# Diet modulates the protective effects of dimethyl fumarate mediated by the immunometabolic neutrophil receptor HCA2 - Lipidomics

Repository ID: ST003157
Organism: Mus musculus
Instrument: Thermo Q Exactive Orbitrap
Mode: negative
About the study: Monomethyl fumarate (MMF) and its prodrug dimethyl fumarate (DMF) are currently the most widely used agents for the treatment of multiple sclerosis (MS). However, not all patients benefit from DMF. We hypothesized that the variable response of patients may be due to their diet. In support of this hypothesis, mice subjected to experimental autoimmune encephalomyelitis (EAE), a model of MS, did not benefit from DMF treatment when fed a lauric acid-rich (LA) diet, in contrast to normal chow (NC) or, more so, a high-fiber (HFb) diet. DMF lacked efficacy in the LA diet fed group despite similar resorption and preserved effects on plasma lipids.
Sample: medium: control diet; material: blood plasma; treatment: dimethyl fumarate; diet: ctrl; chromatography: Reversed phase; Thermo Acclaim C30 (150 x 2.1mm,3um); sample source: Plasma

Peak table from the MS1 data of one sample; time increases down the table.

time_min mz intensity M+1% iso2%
13.24 1890.2076 5.4e4 - -
13.24 1146.5394 3.8e4 - -
13.24 1580.4708 3.5e4 - -
13.30 1033.6108 5.6e5 53 15
13.30 776.5632 5.5e5 49 -
13.30 1101.5982 3.6e5 61 18
13.30 790.6011 3.2e5 45 33
13.30 950.6144 3.1e5 56 20
13.30 1169.5862 2.7e5 58 23
13.30 1063.5921 2.1e5 36 -
13.30 1018.6029 2.0e5 55 24
13.30 1237.5730 2.0e5 56 -
13.30 868.6129 1.9e5 50 -
13.30 1086.5903 1.4e5 59 27
13.30 1305.5611 1.3e5 62 -
13.30 844.5515 1.1e5 45 -
13.30 1154.5785 8.9e4 62 -
13.30 822.6104 8.8e4 - -
13.30 955.5939 8.0e4 - -
13.30 1023.5817 7.3e4 71 -
13.30 767.6097 7.1e4 - -
13.30 912.5396 7.0e4 - -
13.30 1222.5634 6.6e4 66 -
13.30 911.6544 6.4e4 - -
13.30 1091.5691 5.9e4 - -
13.30 771.5783 5.9e4 - -
13.30 1183.6027 5.9e4 - -
13.30 1290.5522 5.5e4 - -
13.30 1047.6279 5.5e4 - -
13.30 966.5722 5.5e4 - -
13.30 979.6419 5.4e4 - -
13.30 1159.5564 5.3e4 60 -
13.30 980.5273 4.9e4 - -
13.30 916.5824 4.6e4 - -
13.30 1034.5601 4.4e4 - -
13.30 1458.5208 3.7e4 89 -
13.36 1373.5492 1.1e5 68 -
13.36 881.6815 7.4e4 - -
13.36 1441.5380 5.9e4 66 -
13.36 1319.5791 4.8e4 - -
13.41 812.5474 2.1e5 62 -
13.41 880.5350 1.2e5 68 -
13.41 948.5227 9.4e4 64 -
13.41 1016.5103 6.8e4 - -
13.41 888.6141 5.5e4 54 -
13.41 865.5855 5.4e4 64 -
13.41 1152.4859 4.8e4 - -
13.44 1468.8954 6.3e5 76 36
13.44 838.6014 3.2e5 50 -
13.44 1456.8948 2.5e5 77 34
13.44 1536.8819 9.8e4 89 -
13.44 906.5890 6.3e4 56 -
13.44 824.6214 6.0e4 46 -
13.44 688.5924 5.7e4 - -
13.44 886.6487 4.8e4 - -
13.44 974.5768 4.7e4 - -
13.44 858.5622 4.5e4 - -
13.44 1604.8694 4.1e4 104 -
13.44 1524.8824 4.1e4 87 -
13.44 1042.5656 3.5e4 - -
13.49 869.6518 5.4e5 42 12
13.49 920.6501 4.9e5 58 17
13.49 790.5775 2.3e5 54 -
13.49 1381.8633 2.1e5 78 35
13.49 896.6887 1.5e5 58 -
13.49 1449.8514 1.4e5 70 34
13.49 988.6372 1.2e5 60 -
13.49 722.5174 1.2e5 43 -
13.49 934.6615 8.6e4 67 -
13.49 940.6855 7.6e4 60 -
13.49 1100.8406 5.6e4 68 -
13.49 910.6192 4.9e4 - -
13.49 866.6776 4.8e4 - -
13.49 1056.6257 4.5e4 - -
13.52 1494.9111 4.4e5 79 42
13.52 868.6485 3.0e5 - -
13.52 1562.8974 8.6e4 80 35
13.52 1004.6245 5.1e4 - -
13.52 936.6370 4.7e4 72 -
13.56 786.5706 1.6e5 50 -
13.56 529.4651 1.1e5 38 -
13.56 612.5606 4.2e4 - -
13.56 806.8795 3.7e4 - -
13.56 854.5577 3.6e4 - -
13.56 984.6362 3.5e4 84 -
13.59 916.6497 2.0e5 61 -
13.59 894.6661 1.0e5 58 -
13.59 714.8479 4.1e4 - -
13.59 812.6660 3.7e4 - -
13.59 547.9597 3.5e4 - -
13.62 1348.5614 3.5e4 - -
13.65 764.5639 2.7e5 52 15
13.65 1034.7414 8.6e4 64 -
13.65 832.5560 6.6e4 43 -
13.65 1538.5009 4.4e4 - -
13.65 1338.5175 4.3e4 55 -
13.65 1606.4911 3.9e4 - -
13.65 1256.5218 3.9e4 - -
13.65 988.7362 3.6e4 - -
13.67 609.5605 4.8e5 39 10
